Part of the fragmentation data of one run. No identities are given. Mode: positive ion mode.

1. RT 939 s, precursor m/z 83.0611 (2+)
83.061; 100%
56.547; 57%
65.707; 56%
78.265; 53%
94.950; 52%
64.158; 48%
54.489; 46%
55.856; 45%

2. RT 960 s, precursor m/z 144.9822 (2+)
121.967; 100%
62.930; 59%
144.982; 10%
54.619; 4%
66.983; 4%
101.035; 4%
56.546; 4%
118.019; 3%

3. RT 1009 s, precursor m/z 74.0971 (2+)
74.097; 100%
57.071; 1%
78.268; 1%

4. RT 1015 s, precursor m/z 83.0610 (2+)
55.055; 100%
83.061; 52%
96.557; 19%
77.970; 18%
53.666; 18%
88.353; 18%
51.515; 17%
51.746; 16%

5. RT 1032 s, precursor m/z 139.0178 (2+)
56.966; 100%
69.812; 34%
57.757; 33%
55.884; 29%

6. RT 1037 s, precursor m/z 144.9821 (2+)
121.966; 100%
62.930; 56%
144.983; 9%
100.528; 4%
54.636; 4%
110.673; 4%

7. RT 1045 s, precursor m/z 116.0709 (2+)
70.066; 100%
116.071; 17%
62.657; 2%
96.343; 2%
59.563; 2%
69.812; 2%
52.905; 1%
84.131; 1%
50.528; 1%

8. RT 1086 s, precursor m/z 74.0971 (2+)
74.097; 100%
57.071; 2%
56.706; 1%
93.839; 1%
56.549; 1%
58.162; 1%
52.218; 1%

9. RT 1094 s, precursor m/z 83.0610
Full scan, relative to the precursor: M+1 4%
83.061; 100%
51.988; 58%
51.594; 52%
70.001; 50%
74.206; 49%

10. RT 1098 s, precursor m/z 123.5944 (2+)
78.063; 100%
183.150; 59%
229.155; 59%
117.103; 55%
216.683; 39%
59.074; 30%
58.066; 29%
97.053; 28%
67.055; 24%
88.356; 13%
60.081; 13%
99.092; 11%
51.502; 10%
227.116; 10%
87.457; 9%
56.547; 9%

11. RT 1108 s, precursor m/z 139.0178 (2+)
56.966; 100%
69.005; 29%
50.311; 28%
133.846; 27%
115.408; 27%
59.781; 26%
71.088; 26%
80.738; 24%

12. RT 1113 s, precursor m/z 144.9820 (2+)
121.966; 100%
62.930; 52%
144.982; 9%
157.078; 4%
88.357; 4%
59.731; 4%
103.956; 4%
67.135; 4%
70.107; 3%
72.030; 3%
100.534; 3%

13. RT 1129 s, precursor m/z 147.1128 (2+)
84.081; 100%
130.087; 26%
162.220; 4%
147.114; 4%
55.068; 4%
122.339; 4%
116.535; 4%
100.830; 3%
91.515; 3%
90.669; 3%

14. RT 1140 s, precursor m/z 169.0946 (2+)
169.095; 100%
152.069; 11%
79.722; 9%
83.107; 8%
88.355; 8%
111.136; 8%
139.986; 8%
129.371; 8%
54.648; 8%
61.785; 7%
71.259; 7%

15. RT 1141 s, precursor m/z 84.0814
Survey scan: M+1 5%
84.081; 100%
56.050; 25%
55.055; 4%
67.055; 4%

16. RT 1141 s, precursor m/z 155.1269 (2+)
90.095; 100%
137.104; 41%
155.127; 6%
60.057; 4%
72.072; 3%
75.909; 1%
110.299; 1%
92.067; 1%
57.019; 1%
88.356; 1%
55.938; 1%

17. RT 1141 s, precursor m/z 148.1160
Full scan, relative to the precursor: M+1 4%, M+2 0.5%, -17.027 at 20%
85.085; 100%
131.090; 43%
84.081; 31%
103.631; 7%
74.662; 6%
107.184; 5%

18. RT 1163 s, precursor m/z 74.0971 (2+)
74.097; 100%
52.046; 1%
52.234; 1%
51.673; 1%

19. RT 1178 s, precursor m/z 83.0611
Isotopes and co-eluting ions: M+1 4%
83.061; 100%
80.492; 56%
64.496; 54%
78.265; 51%

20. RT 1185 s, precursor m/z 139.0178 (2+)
56.966; 100%
55.716; 31%
95.931; 31%
88.432; 29%

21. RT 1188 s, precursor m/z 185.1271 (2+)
75.076; 100%
185.127; 88%
64.051; 48%
122.085; 27%
167.104; 15%
138.105; 11%
167.117; 4%
120.095; 3%
77.092; 3%
107.566; 2%
130.219; 2%
63.496; 2%
199.973; 2%
54.235; 2%
173.961; 2%
104.433; 2%
92.199; 2%

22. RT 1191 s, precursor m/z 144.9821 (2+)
121.967; 100%
62.930; 54%
144.982; 9%
51.291; 4%
103.956; 4%
84.210; 3%
60.750; 3%

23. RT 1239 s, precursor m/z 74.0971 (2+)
74.097; 100%
57.071; 2%
62.660; 1%
56.104; 1%
56.549; 1%
85.528; 1%
78.268; 1%
80.975; 1%
51.190; 1%

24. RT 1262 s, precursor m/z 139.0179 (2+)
56.966; 100%
59.548; 50%
90.196; 41%
127.466; 41%
132.323; 41%
78.267; 40%
92.555; 37%
54.977; 36%
67.478; 36%

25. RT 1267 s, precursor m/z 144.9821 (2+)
121.966; 100%
62.930; 45%
144.982; 8%
62.927; 6%
115.401; 3%
57.534; 3%
85.940; 3%
95.189; 3%
68.413; 3%

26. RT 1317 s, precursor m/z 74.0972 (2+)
74.097; 100%
57.071; 2%
71.281; 1%
61.398; 1%
78.268; 1%
61.616; 1%
83.040; 1%

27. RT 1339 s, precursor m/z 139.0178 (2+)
56.965; 100%
56.547; 48%
60.105; 47%
71.827; 43%
124.953; 41%

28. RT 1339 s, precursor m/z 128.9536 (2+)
128.954; 100%
62.982; 32%
64.865; 6%
148.660; 6%
104.103; 5%
67.365; 5%

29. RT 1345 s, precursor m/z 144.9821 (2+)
121.966; 100%
62.930; 55%
144.983; 7%
157.083; 4%
51.372; 4%
84.836; 4%
64.667; 4%
132.552; 4%
141.938; 4%
59.711; 3%

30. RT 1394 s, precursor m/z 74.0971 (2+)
74.097; 100%
57.071; 2%
62.622; 1%
56.563; 1%
63.839; 1%

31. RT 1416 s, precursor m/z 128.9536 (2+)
128.954; 100%
62.982; 28%
88.013; 3%
104.200; 3%
65.508; 2%
105.106; 2%
57.614; 2%
54.379; 2%

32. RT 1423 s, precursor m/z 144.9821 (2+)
121.966; 100%
62.930; 62%
144.982; 6%
78.266; 4%
97.127; 4%
150.439; 4%

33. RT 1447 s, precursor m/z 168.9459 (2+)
128.954; 100%
62.983; 5%
121.109; 2%
157.083; 2%
100.528; 2%
54.566; 2%
159.229; 1%
56.811; 1%
113.432; 1%
133.750; 1%
67.091; 1%
54.794; 1%

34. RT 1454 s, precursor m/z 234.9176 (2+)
128.954; 100%
214.797; 5%
62.983; 4%
234.919; 1%

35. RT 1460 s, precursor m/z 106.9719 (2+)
62.982; 100%
88.353; 64%
67.196; 50%
60.380; 49%
86.057; 47%
66.210; 47%
84.143; 43%

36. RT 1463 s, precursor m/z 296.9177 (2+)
128.954; 100%
234.918; 56%
213.899; 26%
252.928; 6%
62.983; 5%
279.247; 3%
186.933; 3%
303.354; 3%
133.838; 3%
139.078; 3%
203.066; 3%
121.481; 3%
157.076; 3%
116.706; 2%
112.922; 2%

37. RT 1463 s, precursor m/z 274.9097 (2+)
128.954; 100%
274.910; 13%
234.918; 9%
62.982; 5%
168.946; 2%
213.901; 2%
213.874; 1%
252.928; 1%

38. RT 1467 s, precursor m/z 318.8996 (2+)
128.954; 100%
274.910; 61%
212.344; 23%
234.918; 9%
62.982; 4%
303.310; 2%
226.185; 2%
113.554; 2%
326.002; 2%
192.347; 2%
176.209; 2%
127.689; 2%
158.360; 2%
74.816; 2%
163.833; 1%
74.563; 1%
292.862; 1%
78.358; 1%

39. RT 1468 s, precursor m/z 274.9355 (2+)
128.954; 100%
234.918; 9%
62.983; 4%
213.888; 2%
168.946; 1%
252.928; 1%

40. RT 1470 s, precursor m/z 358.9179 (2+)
211.224; 100%
128.954; 76%
234.918; 44%
340.883; 31%
211.202; 9%
252.930; 8%
226.189; 6%
100.530; 6%
56.549; 5%
279.239; 5%
249.884; 5%
204.199; 5%
101.850; 4%
79.300; 4%
268.956; 4%

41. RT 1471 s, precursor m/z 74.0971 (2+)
74.097; 100%
57.046; 2%
57.071; 1%
60.447; 1%
75.724; 1%
51.651; 1%
90.822; 1%

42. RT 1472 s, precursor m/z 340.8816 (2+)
128.954; 100%
340.882; 47%
234.918; 13%
358.892; 12%
62.982; 6%
212.831; 4%
212.804; 3%
252.928; 2%

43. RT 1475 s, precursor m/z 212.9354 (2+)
128.954; 100%
215.448; 6%
62.982; 5%
215.474; 4%
157.084; 2%
84.334; 2%
168.946; 1%
186.930; 1%
210.268; 1%
111.067; 1%

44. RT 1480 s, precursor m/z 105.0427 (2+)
70.066; 100%
51.700; 56%

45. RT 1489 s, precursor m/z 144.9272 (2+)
121.966; 100%
62.930; 55%
144.928; 38%
61.847; 6%
147.704; 5%
133.843; 4%
87.478; 4%
116.585; 4%
142.685; 4%
52.848; 4%

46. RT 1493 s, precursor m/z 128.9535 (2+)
128.954; 100%
62.982; 29%
61.975; 3%
60.259; 1%
133.068; 1%
76.918; 1%
58.443; 1%
64.123; 1%
112.802; 1%
86.230; 1%
57.939; 1%

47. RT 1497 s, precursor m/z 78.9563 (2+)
78.956; 100%
99.646; 14%
52.478; 14%
59.656; 13%
57.765; 11%

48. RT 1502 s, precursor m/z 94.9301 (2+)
94.930; 100%
66.729; 4%
65.745; 4%

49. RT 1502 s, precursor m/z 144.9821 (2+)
121.966; 100%
62.930; 61%
133.843; 5%
77.819; 5%
70.218; 4%
112.286; 4%
127.193; 4%
115.404; 4%
142.167; 4%
69.813; 4%
62.061; 4%

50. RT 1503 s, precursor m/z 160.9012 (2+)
160.901; 100%
157.073; 2%
144.226; 2%
117.685; 1%

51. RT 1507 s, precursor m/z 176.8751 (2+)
176.875; 100%
112.335; 1%

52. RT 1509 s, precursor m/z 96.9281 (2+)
96.928; 100%
62.636; 6%
61.870; 6%
102.703; 5%
67.841; 5%
54.831; 5%

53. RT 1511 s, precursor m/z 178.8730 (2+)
178.873; 100%
100.529; 1%
186.934; 1%
122.653; 1%
121.708; 1%
115.406; 1%
161.107; 1%
70.927; 1%
110.135; 1%

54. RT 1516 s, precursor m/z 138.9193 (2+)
56.966; 100%
88.318; 47%
55.983; 41%
112.627; 39%
55.378; 39%

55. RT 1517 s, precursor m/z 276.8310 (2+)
176.875; 100%
213.857; 9%
213.832; 2%
100.529; 1%
226.195; 1%
115.402; 1%
248.978; 1%
186.941; 1%
66.776; 1%
134.102; 1%
126.295; 1%

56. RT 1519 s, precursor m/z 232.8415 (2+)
176.875; 100%
214.851; 2%
214.877; 2%

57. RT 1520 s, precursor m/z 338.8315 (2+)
176.875; 100%
213.212; 26%
232.842; 24%
213.186; 15%
51.291; 4%
157.077; 4%
116.775; 4%
224.843; 4%
362.061; 4%
132.073; 3%
89.529; 3%
65.671; 3%

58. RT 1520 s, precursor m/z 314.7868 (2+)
176.875; 100%
212.400; 4%
314.788; 2%
212.375; 2%

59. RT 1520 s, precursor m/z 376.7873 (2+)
176.875; 100%
314.788; 43%
212.372; 21%
212.397; 9%
303.311; 3%
56.547; 2%
115.400; 2%
64.306; 2%
69.185; 2%
346.240; 2%
186.930; 2%
100.272; 2%

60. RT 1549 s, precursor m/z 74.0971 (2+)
74.097; 100%
79.509; 1%
57.070; 1%
50.522; 1%
83.999; 1%
59.639; 1%
60.371; 1%

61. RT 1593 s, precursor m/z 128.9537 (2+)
128.954; 100%
62.983; 32%
115.402; 6%
58.517; 5%
100.200; 5%
68.268; 5%
64.170; 5%
113.858; 4%

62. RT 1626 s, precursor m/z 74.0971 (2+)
74.097; 100%
57.071; 1%
58.787; 1%
84.615; 1%

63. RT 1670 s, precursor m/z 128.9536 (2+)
128.954; 100%
62.982; 27%
88.353; 7%
115.400; 5%
56.309; 4%
87.839; 4%

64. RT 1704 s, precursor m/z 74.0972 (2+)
74.097; 100%
57.071; 1%
51.290; 1%
59.451; 1%

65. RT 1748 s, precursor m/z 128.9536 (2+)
128.954; 100%
62.983; 35%
120.415; 6%
53.374; 6%
83.061; 6%
88.355; 6%
55.284; 5%
77.530; 5%
59.219; 5%

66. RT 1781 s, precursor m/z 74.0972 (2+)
74.097; 100%
57.071; 1%
81.603; 1%

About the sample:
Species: Mus musculus
Mass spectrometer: Thermo Q Exactive HF hybrid Orbitrap
Material: Retina
Time: postnatal day 10
Strain: C57BL/6J
Treatment: streptozotocin 50 mg/kg/day i.p. P1-P9
Health: hyperglycemia-associated retinopathy (phase I ROP model)
Method: HILIC; SeQuant ZIC-pHILIC (150 x 2.1mm, 5um)
Extract: 80% methanol
Project: Postnatal hyperglycemia alters amino acid profile in retinas
Accession: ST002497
